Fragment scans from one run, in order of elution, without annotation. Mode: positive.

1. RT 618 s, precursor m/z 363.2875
90.977 10
136.064 9
203.022 9
238.025 9
246.083 10
276.135 12
307.186 9
329.140 10
339.219 56
363.290 100

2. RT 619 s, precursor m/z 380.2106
174.987 26
185.007 27
189.004 19
191.002 22
203.024 36
255.092 18
339.182 100
340.190 19
357.193 94
359.188 18

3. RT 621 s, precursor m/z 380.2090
164.993 16
174.990 27
185.014 48
189.009 42
203.025 18
339.182 100
340.190 16
341.180 40
357.195 89
378.303 25

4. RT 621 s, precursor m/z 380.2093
174.987 31
176.990 19
177.010 22
185.011 24
189.005 33
339.186 92
340.187 34
341.177 21
357.193 100
378.308 18

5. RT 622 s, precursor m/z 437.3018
83.086 5
95.086 4
113.001 39
139.149 4
169.027 100
170.033 7
183.039 4
187.037 13
249.257 10
437.298 23

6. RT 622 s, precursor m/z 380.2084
131.001 31
143.001 22
174.989 43
185.012 22
189.007 41
339.181 95
340.190 26
341.185 24
357.192 100
359.193 39

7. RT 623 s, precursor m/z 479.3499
117.075 8
196.206 7
196.991 9
322.262 10
417.374 8
450.231 9
458.082 7
477.321 12
477.370 14
479.347 100

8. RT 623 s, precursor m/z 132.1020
74.943 13
86.095 100
88.005 19
109.021 23
111.022 19
112.019 22
119.024 16
120.026 13
130.029 14
132.103 63

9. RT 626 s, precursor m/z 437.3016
97.100 4
111.119 7
112.999 14
123.116 5
169.027 100
187.038 6
249.254 4
325.308 13
326.316 6
437.305 13

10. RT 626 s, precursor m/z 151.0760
79.055 9
91.053 14
123.078 14
146.026 9
151.074 100

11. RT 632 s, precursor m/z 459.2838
134.982 10
165.089 12
177.087 8
191.006 8
366.211 9
372.233 10
457.272 25
457.325 12
457.381 9
459.287 100

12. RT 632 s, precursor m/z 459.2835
165.152 7
169.030 10
237.187 6
373.282 6
416.193 7
441.368 7
457.267 11
457.307 6
457.354 8
459.284 100

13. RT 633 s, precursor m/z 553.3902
81.073 9
135.115 13
145.050 54
147.117 10
175.149 10
191.177 9
203.179 11
299.237 11
409.345 100
410.346 26

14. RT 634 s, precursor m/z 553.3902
135.116 12
137.132 12
145.048 33
175.147 14
205.158 9
217.194 11
231.179 8
299.236 9
409.348 100
410.346 29

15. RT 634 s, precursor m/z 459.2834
105.065 6
150.136 6
175.150 6
197.070 6
283.257 6
443.354 10
456.322 6
457.273 23
457.348 20
459.283 100

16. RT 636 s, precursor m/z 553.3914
109.105 12
135.121 11
145.052 21
175.151 27
203.176 12
284.257 13
299.237 14
409.345 100
410.345 15
528.999 13

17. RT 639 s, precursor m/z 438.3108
95.084 6
109.103 5
113.000 34
123.044 4
125.134 6
169.026 100
170.029 13
249.257 8
325.307 7
438.308 5

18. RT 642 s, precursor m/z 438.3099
97.102 9
113.001 33
131.014 4
169.026 100
203.182 3
249.255 4
325.314 11
326.317 10
435.302 5
438.311 7

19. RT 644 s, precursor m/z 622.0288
186.077 12
245.933 14
248.916 10
558.019 13
619.358 30
619.414 16
619.457 25
620.366 14
620.430 17
622.028 100

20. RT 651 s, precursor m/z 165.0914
79.056 12
124.083 8
125.983 9
128.961 14
132.895 9
137.096 18
143.996 15
162.009 21
165.089 100

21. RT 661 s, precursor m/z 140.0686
117.947 12
140.066 100

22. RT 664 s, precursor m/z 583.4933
133.099 10
135.119 10
217.195 25
218.195 11
235.206 21
253.212 17
281.247 12
285.244 100
286.244 21
301.150 8

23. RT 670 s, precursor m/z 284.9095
94.067 58
109.102 62
116.969 53
119.956 51
152.057 56
210.885 100
220.850 60
241.214 60
279.901 100
283.268 96

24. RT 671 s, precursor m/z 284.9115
95.089 66
115.968 68
215.881 74
235.908 79
242.282 66
251.912 66
256.889 100
261.856 66
261.886 68
279.900 74

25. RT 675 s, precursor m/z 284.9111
118.087 52
192.872 100
212.889 74
234.898 48
238.878 95
242.289 45
251.914 75
261.895 89
266.285 55
279.915 100

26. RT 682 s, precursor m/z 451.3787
111.046 6
184.053 5
235.168 6
300.845 5
341.380 6
375.301 5
413.276 11
436.409 11
449.115 6
451.377 100

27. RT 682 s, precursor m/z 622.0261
157.126 9
451.379 11
559.030 10
573.360 13
619.370 24
619.468 19
619.483 15
620.380 13
620.474 15
622.029 100

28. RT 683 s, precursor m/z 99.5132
97.010 76
99.513 100

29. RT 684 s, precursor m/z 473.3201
249.068 40
250.073 9
305.128 52
306.133 13
361.194 100
362.194 19
417.263 48
418.254 13
471.336 25
473.320 82

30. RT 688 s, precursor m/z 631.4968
149.128 10
157.119 11
184.072 9
321.239 29
322.245 26
333.239 100
334.244 18
495.443 13
629.482 16
629.964 13

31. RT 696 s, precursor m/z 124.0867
92.940 10
115.966 20
124.085 100

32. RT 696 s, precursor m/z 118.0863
76.932 2
118.086 100

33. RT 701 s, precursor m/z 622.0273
191.107 8
201.156 12
212.919 10
311.953 11
329.957 11
387.320 10
390.971 12
619.367 17
620.359 9
622.026 100

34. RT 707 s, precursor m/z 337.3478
81.069 7
95.085 11
123.117 9
186.883 5
208.998 5
282.290 6
317.141 7
319.342 6
331.868 5
337.343 100

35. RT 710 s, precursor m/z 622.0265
160.099 8
185.135 11
189.173 9
311.204 8
605.466 8
619.360 23
620.317 11
620.370 16
620.474 9
622.034 100

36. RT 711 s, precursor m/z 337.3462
133.085 9
135.116 8
140.070 7
140.960 9
196.887 7
263.128 8
298.308 9
319.346 9
335.219 12
337.343 100

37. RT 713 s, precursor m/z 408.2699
164.009 17
169.029 14
274.097 13
387.707 15
387.758 100
388.258 64
388.751 27
396.762 19
406.333 26
408.272 19

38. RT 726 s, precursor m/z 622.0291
245.939 11
269.937 10
393.975 11
524.520 11
619.303 11
619.375 37
619.477 10
620.381 20
620.441 11
622.027 100

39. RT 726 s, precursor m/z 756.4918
87.045 8
195.003 2
261.169 2
733.489 7
733.993 5
753.552 2
754.019 21
754.428 2
754.515 13
756.494 100

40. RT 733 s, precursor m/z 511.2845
81.070 5
130.044 7
142.939 100
147.120 6
174.050 5
175.006 5
178.173 5
311.171 6
326.822 5
509.545 5

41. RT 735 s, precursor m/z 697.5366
99.079 10
157.122 9
273.202 8
276.209 8
313.278 9
323.259 10
694.430 8
694.500 13
694.526 13
697.542 100

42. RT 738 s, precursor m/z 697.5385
117.093 5
136.033 5
157.122 10
175.126 7
242.874 8
540.543 5
694.453 7
695.529 10
695.977 10
697.539 100

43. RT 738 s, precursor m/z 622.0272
173.121 8
233.186 13
247.925 11
393.972 9
558.016 10
573.361 16
618.409 9
619.363 47
620.483 11
622.027 100

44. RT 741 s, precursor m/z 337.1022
80.949 9
125.132 16
147.112 11
156.083 12
191.169 10
212.186 10
275.174 10
309.258 11
321.331 20
337.104 100

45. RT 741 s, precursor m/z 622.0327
164.924 10
231.935 10
246.919 9
266.929 14
393.968 10
524.526 11
540.004 16
619.365 50
619.443 19
622.029 100

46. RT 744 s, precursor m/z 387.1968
80.941 13
90.979 16
293.263 19
339.375 15
341.193 14
367.931 12
381.830 15
385.258 98
385.292 23
387.197 100

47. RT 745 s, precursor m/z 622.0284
269.935 8
287.160 8
302.268 7
309.234 7
313.255 9
619.365 86
619.429 20
619.892 14
620.365 14
622.032 100

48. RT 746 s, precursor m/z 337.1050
109.101 11
139.040 15
151.149 11
162.912 11
182.840 11
220.215 17
239.055 11
279.228 11
326.763 14
337.109 100

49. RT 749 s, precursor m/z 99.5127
79.994 26
88.005 37
88.102 16
97.010 100

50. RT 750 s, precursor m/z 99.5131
88.004 20
97.010 100
98.008 56

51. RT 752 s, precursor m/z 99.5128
88.009 26
97.010 100
98.010 27

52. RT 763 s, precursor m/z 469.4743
244.263 100
245.269 9
376.767 5
466.423 7
466.491 18
466.531 24
467.406 7
467.498 6
467.536 19
469.475 78

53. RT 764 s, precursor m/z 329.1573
122.886 9
237.211 9
240.880 15
251.159 10
253.905 12
263.891 31
297.116 11
327.059 12
327.207 10
329.158 100

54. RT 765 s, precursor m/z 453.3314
151.937 5
153.013 4
187.036 73
188.039 10
205.045 4
230.999 4
297.264 5
353.229 6
408.135 5
453.332 100

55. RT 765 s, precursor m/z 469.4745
127.040 11
244.263 100
245.268 33
303.847 7
376.739 7
466.500 29
466.533 36
467.493 18
467.543 22
469.473 70

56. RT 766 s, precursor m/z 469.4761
244.263 100
245.262 6
284.820 6
309.288 6
429.783 6
443.293 6
466.531 51
467.372 7
467.497 21
467.532 14

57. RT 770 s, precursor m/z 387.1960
80.951 9
109.065 19
165.025 11
165.143 9
176.022 10
254.063 10
341.199 12
385.253 47
385.347 41
387.198 100

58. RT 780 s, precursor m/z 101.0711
97.013 7
101.072 100

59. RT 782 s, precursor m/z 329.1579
83.073 10
154.015 10
197.078 10
206.997 11
240.895 12
283.147 12
284.817 20
307.229 13
310.234 10
329.156 100

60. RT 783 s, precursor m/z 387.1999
134.960 8
225.215 7
286.274 7
341.197 13
369.271 8
384.276 7
385.000 7
385.254 83
385.315 11
387.196 100

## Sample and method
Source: Mus musculus
Instrument: maXis
Material: cecum
Treatment: control with PIC
Title: CalTech murine model autism study
Accession: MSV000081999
